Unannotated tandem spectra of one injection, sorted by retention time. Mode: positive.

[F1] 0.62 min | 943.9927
(943.995 100); (498.508 78); (399.673 71); (588.880 57)
(369.075 52); (555.918 51); (381.132 50); (597.086 50)
(455.068 47); (575.950 47); (375.187 42); (139.912 41)
(643.828 41); (489.686 40); (598.044 40); (574.036 37)
(642.768 37); (628.937 36); (446.502 35); (566.891 35)
(335.114 34); (356.174 34); (486.529 34); (595.973 34)
(712.742 34); (445.006 33); (780.854 33); (789.991 32)
(399.244 30); (528.914 30); (729.756 29); (940.448 28)
(762.873 26); (447.281 25); (488.190 25); (907.909 25)

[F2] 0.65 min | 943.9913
(943.984 100); (760.005 31); (497.850 28); (762.157 27)
(341.134 26); (780.681 25); (841.873 25); (175.037 23)
(567.000 23); (651.872 22); (475.780 20); (792.745 20)
(730.304 19); (868.500 17); (691.656 15); (808.695 9)

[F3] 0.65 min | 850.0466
(808.003 100); (808.998 19); (675.986 16); (811.011 13)
(563.976 12); (332.971 12); (809.995 11); (655.990 10)
(541.807 10); (656.046 10); (800.661 10); (370.954 10)
(523.999 10); (164.147 10); (227.001 9); (676.981 9)
(543.143 9); (359.958 9); (245.004 8); (340.914 8)
(689.784 8); (503.917 8); (519.041 8); (583.979 8)
(175.986 7); (162.961 7); (236.965 7); (677.964 7)
(389.010 7); (693.980 7); (209.074 7); (543.978 7)
(551.758 7); (602.940 7); (680.858 7); (451.943 6)

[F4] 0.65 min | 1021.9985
(943.988 100); (944.961 34); (518.007 32); (677.984 32)
(589.745 29); (100.998 24); (624.143 23); (944.149 22)
(921.996 20); (943.746 20); (945.196 20); (872.100 18)
(944.871 18); (996.798 18); (922.047 16); (623.139 15)
(902.011 13); (700.852 12); (750.024 12); (943.385 12)
(412.891 3); (894.774 3)

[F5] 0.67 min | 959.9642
(957.999 100); (677.727 36); (252.940 32); (424.461 31)
(449.902 31); (491.462 30); (496.971 30); (606.881 29)
(884.747 28); (453.943 27); (829.990 27); (247.935 27)
(442.231 26); (728.117 26); (657.970 24); (603.635 23)
(719.779 21); (581.950 18); (656.398 18); (694.969 17)
(778.903 17); (814.092 15); (825.993 14); (453.986 11)
(229.278 4); (725.922 4)

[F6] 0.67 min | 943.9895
(944.002 100); (553.976 42); (649.796 35); (603.224 33)
(796.078 33); (676.990 32); (488.928 30); (568.845 25)
(571.036 5); (758.470 5)

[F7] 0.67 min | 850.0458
(808.002 100); (809.009 32); (675.988 27); (695.964 21)
(359.951 19); (554.585 17); (565.016 16); (807.546 15)
(676.985 15); (348.968 14); (635.979 14); (257.883 14)
(297.931 12); (563.964 12); (785.109 12); (206.080 11)
(226.995 11); (251.129 11); (299.938 11); (328.963 11)
(341.918 11); (411.962 11); (749.125 11); (801.742 11)
(807.609 11); (655.959 11); (693.965 11); (156.975 10)
(183.948 10); (225.976 10); (481.991 10); (292.916 10)
(267.997 10); (388.998 10); (236.970 10); (319.929 10)

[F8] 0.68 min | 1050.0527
(129.052 100); (943.988 18); (820.902 17); (128.890 15)
(921.839 15); (118.042 14); (828.815 14); (793.227 14)
(130.052 14); (467.774 12); (543.774 12); (120.034 11)
(695.913 11); (809.833 10); (843.994 10); (524.888 10)
(629.955 10); (129.098 9); (921.998 9); (761.707 8)
(160.813 8); (813.258 7); (943.931 7); (1012.797 7)
(431.039 7); (364.257 7); (944.970 6); (737.951 6)
(1007.995 3)

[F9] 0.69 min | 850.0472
(807.998 100); (809.014 39); (675.978 38); (563.970 30)
(693.982 23); (636.963 13); (543.964 12); (153.989 12)
(229.913 11); (320.025 11); (632.290 11); (655.996 11)
(451.959 10); (175.996 10); (320.941 10); (439.999 10)
(471.949 10); (494.981 10); (563.857 10); (593.996 10)
(523.964 10); (654.004 10); (676.954 10); (487.126 10)
(126.994 9); (267.024 9); (440.997 9); (564.973 9)
(808.091 9); (812.849 9); (433.406 9); (722.579 9)
(245.933 9); (373.985 9); (583.982 9); (592.096 9)

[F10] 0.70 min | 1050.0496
(129.051 100); (339.970 16); (780.331 11); (412.099 11)
(639.789 11); (198.076 10); (172.986 9); (944.963 9)
(657.929 8); (391.853 8); (574.899 8); (923.035 8)
(829.985 7); (921.978 5); (943.972 5); (131.139 4)
(752.807 4); (1047.973 4)

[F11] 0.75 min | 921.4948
(789.986 100); (677.977 77); (453.953 27); (657.967 21)
(565.962 19); (790.990 17); (454.935 15); (433.938 14)
(655.989 12); (543.958 12); (678.978 11); (247.932 11)
(155.979 10); (341.930 10); (566.970 10); (321.929 9)
(254.978 9); (250.912 9); (431.947 9); (339.947 9)
(808.034 8); (267.999 8); (277.921 8); (319.936 7)
(675.995 7); (473.946 7); (567.949 7); (675.963 7)
(807.992 7); (644.758 7); (484.009 7); (585.957 7)
(166.028 6); (900.828 6); (664.644 6); (322.944 6)

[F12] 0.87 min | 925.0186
(922.010 100); (923.013 39); (789.992 13); (677.982 8)
(565.961 6); (790.989 4)

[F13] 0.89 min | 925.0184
(922.008 100); (923.009 42); (677.978 10); (789.989 7)
(565.956 6); (453.948 4); (678.984 4); (319.940 3)
(790.985 3)

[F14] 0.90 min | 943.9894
(943.996 100); (386.979 36); (404.398 35); (227.013 27)
(379.929 25); (623.895 25); (107.963 24); (234.996 24)
(940.942 24); (324.929 24); (153.069 23); (600.944 23)
(755.289 22); (579.945 22); (621.457 21); (619.058 21)
(707.719 21); (531.856 20); (704.958 19); (499.486 19)
(901.990 19); (881.991 18); (894.989 18); (529.843 16)
(715.625 16); (824.706 16); (422.962 15); (753.883 14)
(907.987 12); (706.777 12); (412.124 10); (678.415 8)
(832.826 7); (470.995 7); (692.421 6); (892.098 4)

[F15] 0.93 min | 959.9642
(957.943 100); (958.015 94); (447.007 58); (621.392 49)
(613.854 48); (135.005 42); (503.850 42); (652.986 41)
(283.145 40); (823.701 39); (421.195 36); (957.972 36)
(687.783 33); (789.996 33); (838.816 33); (836.016 31)
(607.862 29); (713.942 28); (581.931 25); (731.773 25)
(701.032 20); (877.268 5)

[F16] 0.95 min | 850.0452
(807.992 100); (175.989 31); (675.983 29); (809.013 24)
(337.947 23); (155.004 20); (808.158 19); (411.796 18)
(349.936 17); (808.882 15); (460.997 15); (167.953 14)
(319.925 14); (478.885 14); (627.968 13); (677.135 13)
(369.943 13); (810.019 13); (432.951 12); (359.963 12)
(563.994 12); (193.997 12); (523.952 12); (252.981 11)
(299.924 11); (565.863 11); (695.982 11); (308.963 11)
(462.181 11); (806.930 11); (543.953 11); (418.015 10)
(809.966 10); (431.945 10); (482.008 10); (540.174 10)

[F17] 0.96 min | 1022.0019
(943.994 100); (695.840 29); (792.600 24); (556.734 22)
(921.972 22); (560.611 21); (789.991 21); (547.801 19)
(862.750 19); (945.000 18); (754.785 17); (995.912 16)
(531.035 13); (946.181 11); (1022.009 11); (946.242 10)
(644.955 8)

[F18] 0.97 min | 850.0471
(808.003 100); (675.981 35); (809.003 24); (380.954 16)
(403.950 15); (693.998 15); (543.953 14); (229.048 13)
(263.953 12); (249.288 11); (319.922 11); (563.951 11)
(799.366 11); (675.587 10); (482.004 10); (600.822 10)
(116.029 10); (328.952 10); (355.055 10); (516.310 10)
(310.091 9); (359.925 9); (197.936 9); (256.970 9)
(359.018 9); (391.932 9); (496.022 9); (805.461 9)
(431.953 9); (655.991 9); (184.962 8); (271.328 8)
(388.990 8); (472.946 8); (655.955 8); (137.989 8)

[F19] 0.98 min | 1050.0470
(129.051 100); (863.499 12); (674.228 11); (943.957 11)
(130.056 10); (945.992 10); (1005.969 10); (96.091 10)
(657.755 9); (799.744 9); (129.100 8); (767.260 8)
(117.056 8); (459.998 7); (662.634 5); (131.029 5)
(588.982 5); (109.047 4); (487.218 4)

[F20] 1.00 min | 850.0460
(808.001 100); (675.993 23); (809.014 20); (696.013 10)
(175.003 10); (165.945 9); (173.988 9); (532.807 9)
(245.918 8); (156.952 8); (257.886 8); (807.903 8)
(258.954 8); (294.687 8); (299.921 8); (339.941 8)
(480.009 8); (553.180 8); (750.919 8); (441.967 7)
(584.984 7); (344.928 7); (172.913 7); (523.945 7)
(583.954 7); (213.044 7); (806.184 7); (154.999 7)
(217.961 7); (504.968 7); (736.433 7); (788.001 7)
(812.821 7); (563.968 6); (587.273 6); (655.977 6)

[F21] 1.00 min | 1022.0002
(944.010 100); (528.493 37); (754.780 36); (519.483 31)
(528.987 28); (151.074 27); (520.479 27); (136.978 25)
(365.105 25); (526.495 24); (743.965 23); (607.907 23)
(179.094 22); (545.948 19); (922.002 19); (944.976 18)
(690.741 17); (668.776 17); (945.015 17); (946.016 16)
(946.059 16); (626.737 14); (621.784 13); (947.002 10)
(851.964 10); (927.704 7); (335.781 6); (741.562 6)
(339.831 5)

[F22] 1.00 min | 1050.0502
(129.053 100); (790.271 39); (99.091 30); (105.110 21)
(766.858 21); (519.014 20); (778.854 20); (1005.937 20)
(1006.947 18); (806.015 17); (245.110 17); (1005.981 16)
(450.971 15); (1006.992 14); (1024.945 14); (928.474 12)
(943.991 11); (771.605 8); (1020.013 8); (636.305 7)
(130.072 7); (932.773 5)

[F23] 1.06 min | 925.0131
(922.008 100); (923.013 45); (789.991 16); (677.977 12)
(565.963 6); (453.949 4); (566.962 3); (790.980 3)

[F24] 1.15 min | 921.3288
(789.990 100); (677.976 78); (565.970 44); (790.991 24)
(321.928 23); (453.949 17); (657.973 17); (675.971 12)
(545.959 11); (566.942 10); (247.928 10); (433.942 10)
(175.984 9); (342.916 9); (319.940 9); (678.975 8)
(299.926 8); (566.971 8); (236.963 8); (566.955 8)
(238.956 8); (523.960 8); (250.911 7); (563.980 7)
(656.974 7); (350.971 7); (454.958 7); (567.971 7)
(791.949 6); (341.939 6); (564.960 6); (678.072 6)
(791.075 6); (387.785 6); (750.340 6); (411.929 6)

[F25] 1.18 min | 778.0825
(693.985 100); (143.016 40); (178.993 37); (278.040 33)
(133.982 31); (243.930 30); (347.980 30); (664.782 27)
(496.780 26); (541.960 23); (449.286 23); (449.959 23)
(462.151 22); (449.442 21); (173.023 21); (408.261 20)
(562.978 19); (520.810 18); (580.007 17); (246.720 15)
(561.978 15); (676.793 15); (555.729 14); (450.324 11)
(546.785 11); (297.323 10); (579.954 10); (298.021 9)
(702.708 9); (631.399 3)

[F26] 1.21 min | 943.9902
(944.000 100); (519.013 46); (442.478 44); (202.179 42)
(293.158 41); (507.497 40); (902.004 40); (440.867 39)
(940.954 39); (316.032 38); (612.804 37); (720.852 37)
(613.819 36); (939.599 36); (411.909 35); (829.984 34)
(363.050 32); (545.942 32); (561.855 32); (404.486 30)
(688.984 29); (729.906 28); (933.216 28); (826.507 26)
(536.839 25); (840.793 25); (489.932 24); (752.026 24)
(565.960 21); (404.450 17); (403.986 12); (498.498 6)
(545.548 5)

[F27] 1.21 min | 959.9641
(957.969 100); (385.969 36); (678.000 34); (931.411 32)
(607.847 28); (566.957 27); (597.830 25); (574.675 24)
(782.028 23); (276.314 22); (582.776 22); (329.714 21)
(826.954 21); (876.950 21); (581.854 20); (492.950 16)
(872.053 16); (956.174 16); (451.516 11); (575.926 8)
(658.669 5); (819.775 5)

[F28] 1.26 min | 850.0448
(807.997 100); (563.965 17); (693.980 13); (809.007 12)
(695.971 10); (607.999 10); (411.958 10); (675.983 10)
(810.007 10); (125.987 8); (676.951 8); (595.977 7)
(696.005 7); (359.940 7); (521.051 7); (523.971 7)
(534.862 7); (404.022 7); (432.955 7); (491.974 7)
(573.988 7); (583.990 7); (594.763 7); (627.979 7)
(103.982 6); (812.031 6); (120.953 6); (564.014 6)
(655.363 6); (165.939 6); (474.951 6); (478.001 6)
(808.123 6); (227.925 6); (314.332 6); (346.952 6)

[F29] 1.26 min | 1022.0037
(944.000 100); (943.946 64); (549.479 53); (943.856 44)
(243.952 40); (480.484 39); (859.614 39); (808.678 38)
(407.173 37); (847.994 35); (428.877 34); (566.957 34)
(596.818 34); (940.679 33); (995.956 33); (465.881 28)
(592.275 28); (944.966 28); (526.490 23); (945.991 23)
(945.018 20); (781.021 16); (641.094 15)

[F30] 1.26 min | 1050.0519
(129.051 100); (1005.941 47); (566.597 32); (944.437 31)
(130.054 29); (943.984 26); (786.699 23); (623.930 22)
(713.927 22); (366.830 21); (804.179 20); (146.999 19)
(852.683 19); (1012.005 19); (921.966 17); (985.825 17)
(857.951 15); (1008.969 15); (1028.969 15); (912.039 15)
(740.857 9); (619.131 8); (130.149 6); (129.109 3)
(383.296 3)

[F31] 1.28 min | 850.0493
(807.998 100); (675.990 28); (808.992 20); (340.227 14)
(543.955 14); (654.232 13); (440.988 11); (676.047 11)
(603.908 11); (563.960 11); (160.987 10); (161.030 10)
(635.989 10); (809.992 10); (320.905 9); (545.046 9)
(583.997 9); (214.085 9); (487.921 9); (568.968 9)
(161.938 9); (212.919 9); (553.995 9); (807.608 9)
(434.102 9); (460.963 9); (129.043 8); (319.931 8)
(441.997 8); (773.325 8); (451.955 8); (452.935 8)
(800.863 8); (298.908 8); (566.033 8); (790.029 8)

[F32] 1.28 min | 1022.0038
(944.013 100); (528.478 29); (945.079 28); (944.998 27)
(922.050 24); (885.511 23); (175.026 21); (539.997 21)
(875.618 21); (810.955 21); (682.734 20); (476.809 18)
(235.176 18); (383.997 18); (650.750 18); (789.962 17)
(776.871 15); (769.394 15); (902.005 13); (1006.984 13)
(756.541 12); (767.375 12); (556.720 10); (665.948 8)
(556.997 6)

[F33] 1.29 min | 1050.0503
(129.052 100); (618.874 20); (1005.955 20); (133.985 19)
(124.897 18); (639.925 17); (708.386 16); (716.919 15)
(732.882 15); (902.997 15); (790.007 14); (131.974 13)
(818.710 13); (1007.951 13); (130.831 12); (714.773 12)
(922.020 12); (677.966 11); (521.733 9); (587.818 8)
(552.960 7); (946.995 6)

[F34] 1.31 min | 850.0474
(808.001 100); (809.012 38); (236.961 19); (675.984 19)
(234.825 16); (451.949 16); (655.971 16); (510.848 15)
(693.991 14); (153.037 13); (279.945 13); (95.011 13)
(582.925 13); (416.950 13); (697.242 12); (156.942 12)
(267.990 12); (431.916 12); (563.973 12); (633.031 12)
(676.971 12); (256.963 12); (288.136 12); (339.962 12)
(359.966 12); (392.961 12); (727.859 12); (226.914 11)
(232.197 11); (254.970 11); (319.937 11); (584.979 11)
(695.016 11); (227.904 11); (328.959 11); (359.921 11)

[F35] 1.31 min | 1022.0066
(943.984 100); (487.060 41); (633.211 39); (770.726 37)
(790.757 37); (739.303 35); (944.986 33); (588.865 32)
(399.164 31); (662.367 31); (945.989 30); (740.803 29)
(219.174 28); (1022.021 28); (788.419 26); (944.076 25)
(621.992 24); (728.799 23); (546.832 17); (910.026 16)
(946.977 16); (945.936 14); (946.040 12); (129.052 10)

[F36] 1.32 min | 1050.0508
(129.051 100); (130.058 34); (168.139 32); (131.057 28)
(754.747 27); (128.062 26); (324.817 21); (726.007 21)
(794.966 21); (814.813 20); (570.127 20); (641.850 20)
(1005.935 20); (564.784 18); (1024.982 18); (530.915 17)
(800.683 17); (1047.985 16); (672.667 16); (1027.009 15)
(515.731 14); (505.383 3); (856.669 3)

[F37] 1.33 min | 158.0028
(111.136 100)

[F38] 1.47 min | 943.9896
(943.993 100); (498.449 36); (277.937 35); (451.488 35)
(480.458 33); (480.990 32); (429.524 32); (453.998 27)
(407.008 26); (471.876 25); (630.994 24); (158.014 24)
(159.866 24); (644.747 24); (656.984 24); (747.769 24)
(720.814 23); (880.111 22); (941.497 22); (484.252 22)
(669.151 20); (656.760 20); (659.640 18); (902.991 18)
(523.790 17); (302.677 16); (458.871 16); (865.453 16)
(709.674 14); (744.518 14); (566.938 14); (656.882 8)
(677.932 8); (708.799 8); (940.660 8); (550.842 7)

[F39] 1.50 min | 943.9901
(943.988 100); (453.536 31); (442.984 27); (452.824 27)
(507.995 24); (755.939 23); (936.075 23); (463.521 22)
(723.671 22); (545.938 21); (566.109 19); (652.670 19)
(674.909 19); (682.339 19); (763.487 17); (677.968 16)
(830.013 16); (902.020 16); (676.114 15); (730.567 15)
(611.740 14); (678.124 13); (700.778 12); (678.985 11)
(615.348 10); (613.937 7)

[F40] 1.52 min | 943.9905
(943.999 100); (335.868 33); (451.483 30); (248.923 29)
(901.664 28); (471.980 27); (740.711 26); (433.464 25)
(553.826 24); (798.466 24); (887.970 24); (345.908 23)
(612.149 23); (178.004 22); (565.977 21); (254.839 20)
(437.664 20); (644.085 19); (650.826 19); (902.011 19)
(385.348 18); (553.756 18); (677.979 18); (485.953 17)
(640.670 17); (772.390 16); (903.015 16); (243.933 16)
(614.908 15); (658.000 14); (428.831 13); (475.515 13)
(929.335 13); (476.058 10); (597.625 7); (724.544 7)

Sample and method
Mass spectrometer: maXis
Preparation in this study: Compounds diluted from 10 mM DMSO stock to 10 µM in methanol; Kinetex C18 column, 7 min water-acetonitrile gradient with 0.1% formic acid; maXis qTOF, positive ESI, data-dependent MS/MS.
Sample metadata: material: natural product library compound MLS001162662; run type: standard; method: Bruker maXis qTOF, positive ESI, C18 reversed phase LC-MS/MS
Dataset: NIH Natural Products Library
